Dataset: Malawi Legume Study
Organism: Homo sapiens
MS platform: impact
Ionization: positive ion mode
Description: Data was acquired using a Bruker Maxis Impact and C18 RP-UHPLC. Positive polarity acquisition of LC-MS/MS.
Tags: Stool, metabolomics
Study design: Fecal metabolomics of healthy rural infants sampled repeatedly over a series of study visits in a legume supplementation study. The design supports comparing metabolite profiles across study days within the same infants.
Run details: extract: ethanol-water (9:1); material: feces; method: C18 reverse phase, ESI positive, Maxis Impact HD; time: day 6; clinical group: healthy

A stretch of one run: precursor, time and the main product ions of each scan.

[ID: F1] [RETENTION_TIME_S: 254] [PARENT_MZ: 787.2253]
87.0424;19
89.0594;72
102.0667;9
113.0599;9
117.0903;17
124.0814;18
131.0702;11
133.0857;100
134.0886;8
146.0941;28
155.0985;22
161.1160;10
168.1075;13
175.0974;8
177.1124;83
190.1209;13
199.1249;29
212.1338;9
219.1199;8
221.1390;45
234.1453;11
243.1531;22
265.1660;17
276.1557;7
309.1920;15
441.2725;7
785.7028;10
787.2137;12
//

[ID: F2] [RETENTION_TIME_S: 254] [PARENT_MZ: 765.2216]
80.0531;25
87.0428;60
89.0589;100
90.0619;12
102.0669;17
117.0953;22
124.0840;10
133.0871;91
144.0781;15
146.0959;36
155.1004;55
168.1067;29
177.1132;74
190.1172;17
199.1266;34
207.0478;12
221.1399;44
243.1550;29
265.1647;35
296.1319;9
309.1926;23
309.6887;12
353.2152;12
353.9726;10
397.2375;14
608.0215;10
666.3610;11
762.7072;16
//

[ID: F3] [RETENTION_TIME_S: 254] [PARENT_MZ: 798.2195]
80.0530;18
87.0415;20
89.0591;93
102.0662;21
113.0597;10
117.0897;12
124.0802;22
131.0709;8
133.0852;100
134.0890;16
137.0678;13
144.0776;15
155.1018;19
177.1113;71
178.1165;7
199.1259;27
212.1342;8
221.1377;33
243.1509;31
251.0826;10
263.1437;8
265.1625;20
287.6815;9
309.1944;13
353.2134;8
441.2693;8
796.7160;9
798.2141;29
//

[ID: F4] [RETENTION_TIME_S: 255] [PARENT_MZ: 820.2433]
80.0519;6
87.0426;19
89.0586;67
102.0666;18
113.0586;7
117.0892;13
124.0801;22
133.0847;100
144.0781;6
146.0930;14
155.0985;12
161.1183;6
166.0896;5
168.1068;12
175.0966;9
177.1111;65
178.1168;6
188.1045;9
190.1201;12
199.1252;28
212.1319;6
221.1379;30
234.1449;6
243.1509;18
265.1633;23
309.1875;12
353.2162;5
818.7354;6
//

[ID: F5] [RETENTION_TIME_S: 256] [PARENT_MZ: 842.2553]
87.0436;14
89.0582;57
102.0662;10
117.0893;20
124.0797;11
131.0704;5
133.0848;100
134.0876;9
146.0939;17
155.0979;13
161.1162;5
168.1021;7
175.0946;6
177.1112;68
190.1219;9
199.1272;17
212.1349;6
221.1374;40
222.1409;7
243.1519;21
265.1640;26
287.1746;7
309.1913;11
353.2141;9
397.2417;8
485.2954;7
839.2188;6
840.7404;8
//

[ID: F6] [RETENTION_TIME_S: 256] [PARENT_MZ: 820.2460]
80.0541;9
89.0591;58
102.0673;16
117.0897;18
124.0809;23
131.0701;13
133.0848;100
144.0749;9
146.0906;9
161.1113;7
164.0858;6
166.0891;8
168.1052;7
175.0942;12
177.1112;65
190.1189;9
199.1245;25
207.0532;7
221.1380;53
243.1510;21
265.1642;22
309.1907;9
327.1982;6
353.2136;7
459.2827;6
573.3401;6
667.3658;6
689.0945;7
//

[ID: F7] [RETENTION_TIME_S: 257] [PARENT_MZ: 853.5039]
87.0427;17
89.0588;76
102.0657;16
113.0572;8
117.0900;12
124.0797;35
131.0709;11
133.0846;100
134.0875;12
146.0923;12
155.1005;15
166.0906;7
168.1076;22
175.0972;8
177.1117;57
188.1037;9
190.1190;9
199.1246;20
212.1335;12
219.1190;8
221.1390;41
243.1523;16
265.1632;16
287.1754;13
309.1888;8
850.7591;11
851.0084;12
851.7344;15
//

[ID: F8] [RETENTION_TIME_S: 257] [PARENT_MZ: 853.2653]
80.0544;8
87.0426;14
89.0585;48
90.0636;5
102.0679;15
117.0900;17
124.0799;23
133.0850;100
134.0896;7
146.0925;11
155.0980;11
161.1172;7
168.1079;10
175.0972;15
177.1116;60
190.1210;16
199.1246;22
212.1300;9
221.1374;39
243.1485;22
265.1623;22
283.1743;6
287.1794;8
309.1898;18
353.2236;9
371.2253;7
397.2429;7
851.7449;9
//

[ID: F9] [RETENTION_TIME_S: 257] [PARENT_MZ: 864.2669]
80.0530;12
87.0428;19
89.0580;70
90.0631;6
102.0658;24
117.0893;18
124.0799;25
131.0690;15
133.0854;100
134.0896;16
146.0934;24
155.0997;13
168.1056;12
175.0938;12
177.1124;76
190.1175;10
199.1257;16
212.1350;10
219.1183;6
221.1398;31
243.1479;15
263.1448;7
265.1648;19
309.1913;8
344.8881;10
353.2155;10
617.3695;7
862.7562;9
//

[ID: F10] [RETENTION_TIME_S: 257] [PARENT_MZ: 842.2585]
80.0531;7
87.0431;15
89.0579;55
102.0644;13
115.0667;7
124.0809;15
133.0853;100
134.0904;6
146.0883;14
155.1005;16
166.0859;6
168.1044;20
177.1115;67
188.1002;6
199.1274;16
210.1151;11
221.1382;21
237.1471;6
243.1501;21
265.1688;16
287.1729;12
309.1876;14
329.8621;6
332.1722;6
353.2169;7
395.2308;7
441.2720;10
749.4490;6
//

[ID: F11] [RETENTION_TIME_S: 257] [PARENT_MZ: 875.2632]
87.0427;17
89.0588;100
102.0670;10
107.0678;6
111.0739;5
115.0752;8
117.0908;17
124.0813;12
131.0692;7
133.0847;100
134.0917;6
146.0922;12
155.0977;16
168.1091;9
175.0971;8
177.1126;61
190.1205;9
199.1237;21
212.1332;8
219.1182;8
221.1362;27
243.1497;17
254.1372;6
265.1635;29
287.1798;7
309.1868;10
353.2164;5
872.7411;5
//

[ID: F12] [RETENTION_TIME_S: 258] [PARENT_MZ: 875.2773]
87.0423;26
89.0587;77
102.0684;17
117.0900;13
124.0791;21
131.0690;15
133.0851;100
146.0940;12
155.0982;19
161.1183;10
166.0927;13
168.1077;14
175.0955;8
177.1124;64
190.1209;9
199.1245;25
212.1344;8
219.1139;8
221.1366;33
234.1415;9
243.1513;29
265.1653;31
287.1780;12
309.1908;16
353.2170;16
573.3412;8
873.5103;13
873.7623;12
//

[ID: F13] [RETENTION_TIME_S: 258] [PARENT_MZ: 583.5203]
80.0537;22
87.0424;21
89.0586;93
102.0669;34
117.0905;9
124.0800;40
131.0696;7
133.0853;100
134.0896;7
144.0771;7
146.0936;36
155.0986;24
166.0900;11
168.1067;17
175.0959;6
177.1119;68
178.1135;5
188.1035;6
190.1209;9
199.1248;15
210.1158;6
221.1368;21
243.1489;10
265.1641;9
//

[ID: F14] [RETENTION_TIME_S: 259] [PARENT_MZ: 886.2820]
87.0436;33
89.0574;79
102.0633;10
117.0883;12
124.0794;30
133.0843;100
146.0939;11
155.0981;12
159.1007;12
161.1170;10
166.0867;23
175.0932;19
177.1115;49
190.1200;10
199.1210;23
221.1399;56
232.1314;11
243.1475;23
265.1614;41
267.1783;11
287.1756;10
309.1981;12
310.1906;10
339.2134;9
441.2643;10
529.3211;10
560.8444;10
884.7440;10
//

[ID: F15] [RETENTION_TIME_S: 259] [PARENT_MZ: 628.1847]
80.0533;17
87.0428;20
89.0582;84
102.0667;19
117.0900;10
124.0792;25
131.0695;8
133.0846;100
144.0765;32
146.0933;26
155.0972;14
166.0892;26
168.1061;15
175.0906;11
177.1104;65
188.1018;35
190.1205;8
199.1237;18
207.0518;9
210.1134;19
221.1358;26
232.1281;20
243.1483;7
254.1429;15
265.1492;9
309.1773;10
613.3434;12
628.1840;22
//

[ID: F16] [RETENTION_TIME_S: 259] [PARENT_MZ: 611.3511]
80.0534;20
87.0425;17
89.0584;82
102.0665;31
117.0897;8
124.0793;41
131.0680;7
133.0844;100
134.0876;7
144.0754;11
146.0931;30
155.0975;27
166.0896;10
168.1056;21
175.0933;5
177.1106;68
178.1146;4
188.1027;9
190.1188;10
199.1241;20
210.1154;8
212.1329;4
221.1361;27
232.1282;6
243.1496;7
254.1407;5
265.1626;10
//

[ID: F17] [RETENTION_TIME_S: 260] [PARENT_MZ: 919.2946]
87.0412;16
89.0578;71
102.0653;7
117.0878;18
124.0776;12
131.0688;25
133.0844;100
146.0919;7
155.0959;8
159.1003;11
161.1173;8
168.1053;19
177.1104;75
190.1175;13
199.1236;26
212.1329;9
221.1362;39
234.1443;7
243.1492;13
265.1639;24
283.1725;7
287.1722;9
309.1921;11
310.1884;8
353.2092;10
397.2498;8
591.3429;8
917.5027;7
//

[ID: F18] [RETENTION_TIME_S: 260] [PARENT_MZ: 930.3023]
80.0530;13
87.0416;28
89.0581;38
102.0644;11
107.0690;7
117.0901;11
124.0802;23
131.0687;20
133.0845;100
146.0957;12
166.0827;7
168.1061;9
175.0986;8
177.1110;60
210.1142;6
221.1351;21
222.1293;6
243.1490;37
265.1621;15
266.1605;10
289.6894;6
309.1910;13
371.2203;8
397.2337;6
485.2841;7
706.4133;7
836.4838;6
928.7758;13
//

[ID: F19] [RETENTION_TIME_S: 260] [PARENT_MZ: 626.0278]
80.0530;22
87.0425;20
89.0577;89
102.0660;34
111.0709;5
117.0892;8
124.0785;42
131.0682;7
133.0839;100
134.0879;5
144.0753;11
146.0918;36
155.0970;22
164.1014;5
166.0878;15
168.1044;21
175.0947;8
177.1102;71
188.1017;15
190.1184;11
199.1229;20
210.1147;8
221.1363;26
232.1280;7
243.1480;11
254.1406;5
265.1583;8
623.0219;11
//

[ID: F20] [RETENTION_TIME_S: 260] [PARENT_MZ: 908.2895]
87.0414;28
89.0577;79
102.0643;16
113.0600;12
117.0877;21
124.0779;22
133.0834;100
144.0743;18
175.0951;14
177.1111;70
199.1354;24
221.1350;44
234.1411;13
243.1502;36
251.0796;13
265.1610;44
298.1646;11
309.1844;17
339.1863;11
353.2112;23
371.2210;16
485.2876;16
529.3198;12
547.3435;15
692.9923;11
747.8008;11
906.0158;17
906.7697;17
//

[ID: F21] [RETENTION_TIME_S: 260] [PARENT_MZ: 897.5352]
89.0579;53
102.0645;12
117.0899;8
124.0789;10
133.0836;100
175.0958;8
177.1092;45
178.1138;9
203.1265;8
212.1297;9
221.1371;34
222.1505;9
235.8253;8
243.1505;11
265.1657;13
287.1666;9
320.1781;8
351.1941;8
353.2095;9
441.2664;10
460.6851;8
535.1451;8
622.0270;12
759.8990;8
775.2228;14
775.6281;15
809.7191;8
880.3642;8
//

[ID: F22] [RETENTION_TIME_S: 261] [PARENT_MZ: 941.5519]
80.0521;29
87.0426;44
89.0572;68
102.0662;41
113.0561;23
117.0836;20
124.0779;26
131.0692;33
133.0823;100
146.0902;16
161.1109;20
177.1094;87
221.1368;50
243.1481;19
245.1358;14
256.1560;13
265.1524;15
542.3292;15
782.7428;16
818.4901;13
827.6683;13
835.4781;13
859.4973;18
909.4922;12
935.7739;18
939.3057;22
939.5569;19
939.7843;24
//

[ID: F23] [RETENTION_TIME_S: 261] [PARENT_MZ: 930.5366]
80.0529;27
87.0418;21
89.0580;90
117.0883;28
124.0795;18
133.0821;100
146.0900;47
155.0957;29
161.1123;19
175.0931;25
177.1067;44
190.1128;18
199.1224;36
221.1376;51
234.1450;14
243.1479;17
265.1497;15
266.1809;15
277.8066;18
500.7427;12
573.3333;12
794.8216;12
839.7083;15
858.9916;14
861.9062;13
895.7861;15
928.7667;14
930.5358;20
//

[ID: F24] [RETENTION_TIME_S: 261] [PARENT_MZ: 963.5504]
80.0503;10
87.0408;42
89.0575;62
102.0659;16
117.0872;23
124.0777;31
131.0683;24
133.0820;100
164.0989;9
166.0893;16
177.1094;70
221.1321;36
243.1445;25
265.1594;30
342.0023;11
441.2598;13
560.3278;11
694.6523;9
799.4266;13
838.6740;9
910.6182;9
952.2867;11
956.5258;9
960.6705;9
961.4541;13
961.7708;14
961.8148;14
962.0345;17
//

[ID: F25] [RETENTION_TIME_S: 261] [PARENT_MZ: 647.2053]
80.0523;15
87.0416;20
89.0570;94
102.0645;30
113.0555;6
117.0879;13
124.0785;37
131.0670;9
133.0826;100
134.0862;6
144.0739;11
146.0901;24
155.0961;27
166.0868;18
168.1029;15
175.0908;5
177.1084;61
188.0998;12
190.1161;11
199.1213;14
210.1107;10
212.1294;5
221.1336;26
232.1271;8
243.1448;10
254.1380;6
265.1584;9
309.1823;5
//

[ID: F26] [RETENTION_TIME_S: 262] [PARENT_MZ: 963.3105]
87.0408;24
89.0576;100
102.0651;19
133.0803;35
134.0855;16
139.0458;13
177.1076;46
212.1226;19
221.1350;26
243.1449;27
251.0717;14
265.1583;27
283.1672;19
287.1402;14
375.7154;13
397.2274;21
450.2602;18
472.7741;15
516.3212;15
529.3121;19
571.8411;14
667.3670;14
779.4602;14
919.5789;15
942.0355;13
961.0456;21
961.2427;13
961.7847;17
//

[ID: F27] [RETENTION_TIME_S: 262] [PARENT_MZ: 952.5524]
80.0497;18
87.0406;27
89.0565;21
102.0643;39
115.0748;10
117.0869;10
124.0776;39
131.0660;14
133.0818;100
160.0474;10
175.0966;13
177.1073;22
190.1200;15
199.1192;9
210.1115;10
221.1309;22
262.1480;10
265.1963;10
362.2108;10
381.2049;10
401.7103;11
414.9647;10
611.1696;10
730.8770;10
771.7998;12
805.4000;10
950.7936;12
952.5430;20
//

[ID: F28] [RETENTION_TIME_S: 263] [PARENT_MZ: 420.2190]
80.0525;6
86.9728;8
130.0601;37
131.0687;5
133.0976;6
149.1292;5
166.0794;25
166.1960;5
188.1474;7
219.1084;6
222.1078;6
235.1207;6
239.1414;6
249.1362;6
268.1184;6
277.1360;11
291.1707;15
295.1368;100
296.1412;22
303.1638;11
331.2159;8
351.2389;7
360.7836;6
361.1596;5
368.0555;7
368.9487;6
375.0128;6
389.1158;5
//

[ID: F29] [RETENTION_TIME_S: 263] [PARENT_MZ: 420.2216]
130.0623;14
166.0835;26
180.1003;7
291.1655;17
295.1377;100
296.1416;20
303.1676;8
313.1995;5
//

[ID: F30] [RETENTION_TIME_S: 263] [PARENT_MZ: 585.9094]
80.0522;24
87.0415;17
89.0572;89
90.0604;5
102.0657;39
117.0872;6
124.0781;48
131.0673;8
133.0832;100
134.0858;5
144.0738;12
146.0913;32
155.0966;21
166.0873;9
168.1046;15
175.0904;7
177.1093;51
178.1125;6
188.0986;9
190.1182;7
199.1221;12
210.1127;5
221.1344;20
243.1465;5
265.1622;9
481.2561;4
//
